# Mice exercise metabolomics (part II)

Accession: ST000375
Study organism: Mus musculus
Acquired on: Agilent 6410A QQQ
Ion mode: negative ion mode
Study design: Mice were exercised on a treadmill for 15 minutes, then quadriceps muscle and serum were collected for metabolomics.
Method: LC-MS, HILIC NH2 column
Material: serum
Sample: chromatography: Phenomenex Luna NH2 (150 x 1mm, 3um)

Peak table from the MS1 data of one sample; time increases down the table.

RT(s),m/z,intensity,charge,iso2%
2002,174.063,9.6e2,-,-
2002,175.166,8.6e2,-,-
2002,257.823,7.6e2,-,-
2003,155.949,8.4e2,-,-
2004,156.954,8.0e2,-,-
2004,205.057,7.5e2,-,-
2005,176.986,1.4e3,-,-
2005,326.032,1.1e3,-,-
2005,255.828,9.1e2,-,-
2006,275.113,1.2e3,-,-
2007,192.074,9.6e2,-,-
2007,211.070,8.8e2,-,-
2008,173.962,1.4e3,-,-
2008,253.021,9.6e2,-,-
2009,234.008,8.6e2,-,-
2009,267.029,7.9e2,-,-
2010,261.133,9.1e2,-,-
2010,293.181,9.1e2,-,-
2011,262.071,9.0e2,-,-
2011,345.095,8.4e2,-,-
2011,330.981,7.4e2,-,-
2012,174.960,1.3e3,-,-
2012,744.955,1.1e3,-,-
2012,275.109,1.1e3,-,-
2013,284.271,1.1e3,-,-
2014,286.106,1.0e3,-,-
2014,126.908,9.5e2,-,-
2016,199.174,1.5e3,-,-
2016,122.971,1.1e3,-,-
2016,728.004,8.3e2,-,-
2016,234.006,8.2e2,-,-
2018,265.149,1.2e3,-,-
2018,649.076,8.7e2,-,-
2018,155.951,8.4e2,-,-
2019,325.024,1.3e3,-,-
2019,281.251,1.2e3,-,-
2019,230.989,1.1e3,-,-
2019,265.038,1.0e3,-,-
2019,255.825,9.1e2,-,-
2019,345.091,8.9e2,-,-
2019,326.037,8.3e2,-,-
2020,265.034,1.4e3,-,-
2020,265.153,1.1e3,-,-
2020,312.911,9.7e2,-,-
2020,152.944,8.9e2,-,-
2021,271.089,1.4e3,-,-
2021,225.084,1.3e3,-,-
2021,339.035,9.8e2,-,-
2021,180.994,8.9e2,-,-
2022,235.005,1.2e3,-,-
2023,329.094,8.2e2,-,-
2023,233.924,8.0e2,-,-
2023,336.901,7.9e2,-,-
2023,250.984,7.8e2,-,-
2024,194.939,1.2e3,-,-
2024,152.941,1.0e3,-,-
2024,241.218,1.0e3,-,-
2025,263.057,1.1e3,-,-
2025,259.120,7.3e2,-,-
2027,253.022,1.1e3,-,-
2027,705.991,1.0e3,-,-
2027,194.061,7.7e2,-,-
2028,806.989,1.0e3,-,-
2029,694.959,7.5e2,-,-
2031,176.987,1.4e3,-,-
2031,134.975,1.0e3,-,-
2033,325.025,1.4e3,-,-
2033,271.093,1.4e3,-,-
2033,130.996,1.4e3,-,-
2033,275.113,1.2e3,-,-
2033,330.924,8.7e2,-,-
2033,262.074,7.3e2,-,-
2034,265.152,1.2e3,-,-
2034,186.977,8.9e2,-,-
2034,195.040,7.6e2,-,-
2035,129.095,1.5e3,-,-
2035,257.823,8.6e2,-,-
2036,180.996,1.1e3,-,-
2036,135.973,7.6e2,-,-
2037,271.088,1.7e3,-,-
2037,194.936,1.4e3,-,-
2037,339.037,1.3e3,-,-
2037,152.943,1.1e3,-,-
2037,330.977,7.7e2,-,-
2037,134.897,7.6e2,-,-
2039,255.827,9.5e2,-,-
2039,262.071,9.4e2,-,-
2039,253.222,8.6e2,-,-
2039,288.068,7.6e2,-,-
2040,253.024,9.9e2,-,-
2040,998.019,7.9e2,-,-
2041,487.301,1.1e3,-,-
2042,261.132,8.6e2,-,-
2043,248.048,1.6e3,-,-
2043,288.913,1.3e3,-,-
2043,241.220,1.2e3,-,-
2043,345.097,8.7e2,-,-
2045,329.100,7.5e2,-,-
2045,341.035,7.3e2,-,-
2047,345.092,8.5e2,-,-
2047,134.899,7.7e2,-,-
2047,318.152,7.5e2,-,-
2048,293.180,9.4e2,-,-
2049,265.034,1.1e3,-,-
2049,174.063,8.7e2,-,-
2049,134.974,8.1e2,-,-
2050,230.917,7.3e2,-,-
2051,180.993,9.6e2,-,-
2052,219.852,7.4e2,-,-
2053,487.298,9.5e2,-,-
2053,744.950,9.0e2,-,-
2054,235.006,9.4e2,-,-
2054,327.023,7.4e2,-,-
2055,286.106,8.9e2,-,-
2056,280.988,1.1e3,-,-
2056,284.273,9.4e2,-,-
2057,174.958,1.3e3,-,-
2057,325.028,1.3e3,-,-
2058,192.073,7.9e2,-,-
2058,649.074,7.3e2,-,-
2059,152.944,1.0e3,-,-
2059,312.913,9.0e2,-,-
2060,194.938,1.4e3,-,-
2061,330.920,7.4e2,-,-
2062,326.031,1.0e3,-,-
2062,345.097,8.6e2,-,-
2063,284.269,1.1e3,-,-
2063,261.134,8.3e2,-,-
2063,329.100,7.9e2,-,-
2064,257.929,7.4e2,-,-
2065,286.108,1.3e3,-,-
2065,235.003,1.1e3,-,-
2066,263.057,1.3e3,-,-
2066,234.005,8.1e2,-,-
2066,257.821,8.0e2,-,-
2067,284.274,8.5e2,-,-
2069,265.152,1.3e3,-,-
2069,194.927,1.3e3,-,-
2069,339.041,1.1e3,-,-
2069,225.082,7.9e2,-,-
2071,230.989,1.0e3,-,-
2071,275.111,1.0e3,-,-
2071,224.169,7.3e2,-,-
2072,253.022,9.4e2,-,-
2072,257.823,8.6e2,-,-
2072,262.066,7.9e2,-,-
2073,227.202,1.7e3,-,-
2073,194.940,1.3e3,-,-
2073,326.034,9.8e2,-,-
2074,265.035,1.4e3,-,-
2074,180.994,1.1e3,-,-
2074,255.825,9.9e2,-,-
2075,286.103,9.4e2,-,-
2076,288.909,1.2e3,-,-
2076,253.221,9.2e2,-,-
2076,234.923,8.3e2,-,-
2077,225.086,1.0e3,-,-
2078,269.253,7.9e2,-,-
2079,330.918,7.7e2,-,-
2080,250.045,8.1e2,-,-
2081,325.022,1.3e3,-,-
2083,285.052,1.1e3,-,-
2083,235.004,1.0e3,-,-
2083,198.958,8.1e2,-,-
2083,267.030,7.6e2,-,-
2084,286.108,1.0e3,-,-
2085,194.909,1.4e3,-,-
2088,269.249,8.5e2,-,-
2091,234.008,8.6e2,-,-
2091,262.076,8.1e2,-,-
2091,286.104,8.0e2,-,-
2093,261.134,9.4e2,-,-
